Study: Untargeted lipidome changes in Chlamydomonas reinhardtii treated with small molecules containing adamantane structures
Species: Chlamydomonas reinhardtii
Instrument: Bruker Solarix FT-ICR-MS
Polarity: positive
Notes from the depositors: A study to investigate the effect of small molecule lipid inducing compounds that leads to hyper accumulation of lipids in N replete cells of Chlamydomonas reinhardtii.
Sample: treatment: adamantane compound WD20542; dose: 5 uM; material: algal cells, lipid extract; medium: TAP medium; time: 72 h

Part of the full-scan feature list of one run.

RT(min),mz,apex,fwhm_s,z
23.00,1928.062,4.3e6,11,-
23.00,1718.843,4.2e6,9,1
23.00,905.519,2.4e6,5,-
23.00,885.496,2.1e6,10,-
23.01,1718.718,3.9e6,8,1
23.01,1823.017,1.8e6,21,-
23.02,1655.002,2.4e6,4,1
23.04,1642.561,4.4e6,8,2
23.05,1607.496,2.1e6,11,1
23.05,935.579,2.0e6,7,-
23.05,1226.795,2.0e6,9,2
23.06,1640.522,4.0e6,9,-
23.06,1641.577,3.7e6,7,3
23.06,1640.783,3.0e6,7,1
23.06,1235.308,2.7e6,8,2
23.06,1606.493,2.1e6,10,3
23.06,1623.506,1.9e6,9,1
23.06,1692.570,1.9e6,8,1
23.06,203.131,1.8e6,12,-
23.07,270.837,3.4e6,12,3
23.07,1694.079,2.8e6,13,-
23.07,1641.384,2.3e6,7,2
23.07,1645.046,2.0e6,11,-
23.08,1607.842,3.2e6,7,-
23.09,1640.903,5.4e6,10,-
23.09,1642.907,3.8e6,13,1
23.09,1623.877,2.7e6,7,1
23.10,1727.066,7.3e6,12,1
23.10,732.537,4.4e6,5,-
23.10,1726.944,3.6e6,5,-
23.10,374.273,2.8e6,19,2
23.10,270.848,2.6e6,12,3
23.10,1692.953,2.0e6,11,-
23.10,1694.574,2.0e6,8,-
23.11,766.528,5.9e6,9,-
23.11,1693.075,3.7e6,12,-
23.11,406.306,2.7e6,14,2
23.11,406.294,2.5e6,13,2
23.11,1727.486,2.4e6,10,1
23.11,1726.477,2.3e6,11,3
23.11,833.576,2.1e6,12,-
23.12,406.256,6.9e6,6,2
23.12,812.364,5.7e6,15,1
23.12,1727.841,4.3e6,5,1
23.12,1654.058,2.2e6,7,2
23.13,466.306,7.1e6,13,2
23.13,466.352,3.4e6,11,2
23.13,310.858,2.9e6,14,3
23.13,733.518,2.9e6,5,-
23.13,931.495,2.9e6,13,-
23.13,310.866,2.1e6,12,3
23.15,832.571,3.7e6,14,-
23.15,310.873,3.5e6,11,-
23.15,832.545,3.1e6,11,1
23.15,794.525,3.0e6,14,1
23.15,777.552,2.3e6,5,-
23.15,233.152,2.0e6,11,-
23.15,832.494,2.0e6,13,1
23.15,1668.943,1.8e6,11,-
23.16,904.542,7.1e6,18,-
23.16,1666.824,2.1e6,7,1
23.16,1632.880,2.0e6,6,1
23.17,1667.061,6.2e6,9,1
23.17,903.448,6.1e6,17,1
23.17,749.450,5.7e6,19,-
23.17,1650.032,5.1e6,9,1
23.17,1633.007,4.7e6,9,1
23.17,931.532,4.0e6,19,-
23.17,838.364,3.0e6,11,1
23.17,1649.907,2.2e6,10,-
23.18,794.556,6.4e6,9,1
23.18,374.256,5.5e6,18,2
23.18,766.495,5.2e6,8,-
23.18,940.484,2.7e6,13,-
23.18,794.484,2.1e6,9,-
23.18,1753.869,2.0e6,7,1
23.18,794.436,1.9e6,13,1
23.19,419.248,7.5e6,11,2
23.19,958.440,6.9e6,22,1
23.19,903.500,6.9e6,8,1
23.19,905.551,3.3e6,32,-
23.19,479.274,3.1e6,13,2
23.19,419.263,3.0e6,10,2
23.19,1666.938,2.6e6,10,1
23.19,419.280,2.4e6,11,2
23.20,840.552,6.0e6,11,1
23.20,768.474,5.2e6,8,1
23.20,1753.071,4.2e6,9,1
23.20,904.383,2.8e6,30,-
23.20,949.538,2.7e6,24,-
23.20,451.738,1.9e6,22,2
23.21,766.452,5.5e6,22,1
23.21,1657.008,3.3e6,23,-
23.21,1659.022,3.1e6,13,1
23.21,383.260,2.5e6,19,2
23.21,1752.867,2.1e6,7,-
23.22,939.482,4.1e6,13,-
23.22,774.501,3.3e6,15,1
23.22,919.437,3.3e6,12,1
23.22,774.454,3.2e6,16,1
